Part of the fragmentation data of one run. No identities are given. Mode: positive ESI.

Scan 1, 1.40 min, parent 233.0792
strong (>30%): 233.0788 217.1073
medium (5-30%): 228.9618 210.9506 190.0810 173.0812 155.0708 111.0440 84.9599
weak (<5%): 204.9335 190.8344 176.9392

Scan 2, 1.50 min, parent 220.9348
strong (>30%): 90.9767
medium (5-30%): 178.1230 119.0491 87.0443

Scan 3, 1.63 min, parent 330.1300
strong (>30%): 302.1018 284.0915
medium (5-30%): 303.1055 285.0954 98.9845 90.9767

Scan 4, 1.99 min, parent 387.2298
strong (>30%): 286.1069 268.0966
medium (5-30%): 314.1389 287.1116 269.0991
weak (<5%): 268.0684

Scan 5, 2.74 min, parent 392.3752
strong (>30%): 149.0236
medium (5-30%): 284.8145 184.8890 167.0335 150.0268 89.0598

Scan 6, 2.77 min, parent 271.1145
strong (>30%): 271.1149 231.1241 230.1401
medium (5-30%): 213.1143 189.1139 184.8891 162.9981 149.0712 148.0868 135.0030 133.9823 124.0871
weak (<5%): 254.1397 230.0906

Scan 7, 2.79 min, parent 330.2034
strong (>30%): 207.1241 165.1136 124.0870
medium (5-30%): 208.1276 166.0977 148.0870 83.0605
weak (<5%): 166.1171 125.0900 98.9844

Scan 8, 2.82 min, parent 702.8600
strong (>30%): 226.9517 158.9642 90.9767
medium (5-30%): 430.9139 362.9268
weak (<5%): 294.9397

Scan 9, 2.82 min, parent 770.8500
strong (>30%): 226.9517 158.9642 90.9767
medium (5-30%): 430.9137 362.9270

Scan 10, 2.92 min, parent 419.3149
strong (>30%): 149.0235 85.1014 80.9482
medium (5-30%): 150.0268 107.9670 90.9767 82.9451
weak (<5%): 232.1047 226.9520 216.9225 184.8904 158.9647

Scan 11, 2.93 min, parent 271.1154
strong (>30%): 271.1155 231.1237 230.1401
medium (5-30%): 195.1373 189.1130 148.0867 124.0870 82.9451 80.9481
weak (<5%): 255.1589 254.1387 213.1126 155.9007 152.8571 115.9644 107.0603 95.0857 90.9767

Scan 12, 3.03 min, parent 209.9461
strong (>30%): 168.0769 150.0663 117.9595
medium (5-30%): 185.9972 152.0065 151.0697 151.0114 149.0599 146.9614 135.9702 128.9510 119.9568 105.0335 84.9597

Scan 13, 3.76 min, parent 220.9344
strong (>30%): 90.9767
medium (5-30%): 178.1227 174.9852 119.0493 111.0802

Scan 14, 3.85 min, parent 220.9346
strong (>30%): 90.9767
medium (5-30%): 198.0007 193.1584 178.1219 174.9848 119.0492 111.0802

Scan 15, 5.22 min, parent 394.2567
strong (>30%): 394.2577 304.2609
medium (5-30%): 302.2440 292.7184 253.7545 150.0268 90.9766
weak (<5%): 78.9936

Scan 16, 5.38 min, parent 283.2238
strong (>30%): 242.2843
medium (5-30%): 283.2241 243.2876 85.1014
weak (<5%): 83.0857

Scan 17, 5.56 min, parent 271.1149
strong (>30%): 271.1151 230.1401 184.8892
medium (5-30%): 255.1597 231.1239 195.1377 162.9979 148.0871 135.0026 133.9824 124.0870
weak (<5%): 254.1391 231.0869 230.0900 229.2351 229.1439 225.1102 213.1141 149.0711 126.0986 109.1015 90.9765

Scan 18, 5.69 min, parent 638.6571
strong (>30%): 310.3090 309.3258
medium (5-30%): 594.6009 593.5991 327.3369 311.3134
weak (<5%): 328.3398

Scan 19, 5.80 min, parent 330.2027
strong (>30%): 207.1242 165.1137 124.0870
medium (5-30%): 208.1280 166.1169 166.0978 148.0872 98.9841 83.0605

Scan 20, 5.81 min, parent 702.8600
strong (>30%): 226.9518 158.9642 90.9768
medium (5-30%): 362.9268
weak (<5%): 430.9131 294.9391

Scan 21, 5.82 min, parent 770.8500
strong (>30%): 226.9517 158.9643 90.9767
medium (5-30%): 430.9145 362.9262
weak (<5%): 294.9382

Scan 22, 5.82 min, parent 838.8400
strong (>30%): 226.9517 158.9642 90.9767
medium (5-30%): 430.9140 362.9267 294.9384

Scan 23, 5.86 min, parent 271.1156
strong (>30%): 271.1151 231.1236 230.1404
medium (5-30%): 254.2470 213.1124 189.1132 184.8887 148.0865 135.0029 124.0869 80.9479
weak (<5%): 254.1384 195.1374 149.0709 133.9827

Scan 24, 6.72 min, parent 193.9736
strong (>30%): 170.9731 142.9784 141.9705 135.0440 89.0597
medium (5-30%): 177.1640 177.0910 171.0380 169.9741 163.0749 153.0275 133.0856 111.9682 109.9586 107.9596 95.0493 82.9334
weak (<5%): 146.9747 135.1166 130.0164 121.1015 107.0492 84.9600

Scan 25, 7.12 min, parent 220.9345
strong (>30%): 90.9767
medium (5-30%): 198.0010 178.1231 174.9851 119.0492

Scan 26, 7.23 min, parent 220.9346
strong (>30%): 90.9767
medium (5-30%): 198.0007 178.1226 174.9848 119.0494

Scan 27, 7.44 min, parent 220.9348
strong (>30%): 90.9768
medium (5-30%): 198.0008 178.1225 174.9856 119.0492 87.0441

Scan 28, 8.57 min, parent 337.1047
strong (>30%): 337.1051
medium (5-30%): 318.6552 296.1497 213.1145 149.0709 90.9767 80.9481
weak (<5%): 232.9270 211.9223

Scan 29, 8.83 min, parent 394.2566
strong (>30%): 394.2574 304.2601
medium (5-30%): 378.7405 361.3287 305.2629 80.9480

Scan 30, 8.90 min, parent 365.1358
strong (>30%): 365.1360
medium (5-30%): 90.9767 80.9483
weak (<5%): 243.0987 150.0267 149.0235 109.0496

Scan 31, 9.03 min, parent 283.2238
strong (>30%): 283.2238 242.2843
medium (5-30%): 243.2881 85.1013
weak (<5%): 81.0704 80.9480

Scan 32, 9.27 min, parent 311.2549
strong (>30%): 311.2549 184.8889 90.9765
medium (5-30%): 242.8466 185.8893 158.9647 107.9669
weak (<5%): 202.8589 189.1133 156.0773 144.0943 97.1009 89.0601 83.0861 80.9480

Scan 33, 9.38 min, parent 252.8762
strong (>30%): 184.8890
medium (5-30%): 195.0121 185.8892 152.0067

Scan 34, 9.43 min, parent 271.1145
strong (>30%): 271.1150 230.1400 184.8890
medium (5-30%): 255.1597 231.1239 195.1380 162.9974 158.1540 148.0868 135.0027 133.9823 124.0869
weak (<5%): 254.2491 225.1107 189.1135 172.0880 149.0713 90.9768

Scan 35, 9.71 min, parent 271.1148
strong (>30%): 271.1146 230.1401
medium (5-30%): 231.1232 195.1378
weak (<5%): 255.1603 230.0889 229.1071 225.1109 189.1139 184.8883 162.9975 149.0705 148.0864

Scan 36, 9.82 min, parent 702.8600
strong (>30%): 226.9516 158.9642 90.9767
medium (5-30%): 430.9146 362.9267
weak (<5%): 294.9373

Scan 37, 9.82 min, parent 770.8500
strong (>30%): 226.9517 158.9642 90.9767
medium (5-30%): 430.9136 362.9268
weak (<5%): 294.9376

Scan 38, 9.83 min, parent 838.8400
strong (>30%): 226.9516 158.9642
medium (5-30%): 430.9133 362.9268 294.9373 90.9767

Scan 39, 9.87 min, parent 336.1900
strong (>30%): 336.1929 149.0712
medium (5-30%): 319.1671 295.1662 290.8761 288.8796 272.8657 270.8694 254.1393 230.8742 226.9521 213.1139 184.8886 90.9768 80.9481
weak (<5%): 296.1488 232.8704 200.8638 197.9841 185.8849 172.0867 158.9637 97.9476

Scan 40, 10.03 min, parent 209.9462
strong (>30%): 168.0769 150.0663 117.9596
medium (5-30%): 185.9967 169.0804 167.9864 152.0068 151.0701 151.0116 149.0598 146.9616 135.9702 128.9507 119.9572 105.0334 84.9598
weak (<5%): 143.9966

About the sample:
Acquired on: Q Exactive
Run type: blank
Study: ONR RatStudy
Tags: Sleep Deprivation
MassIVE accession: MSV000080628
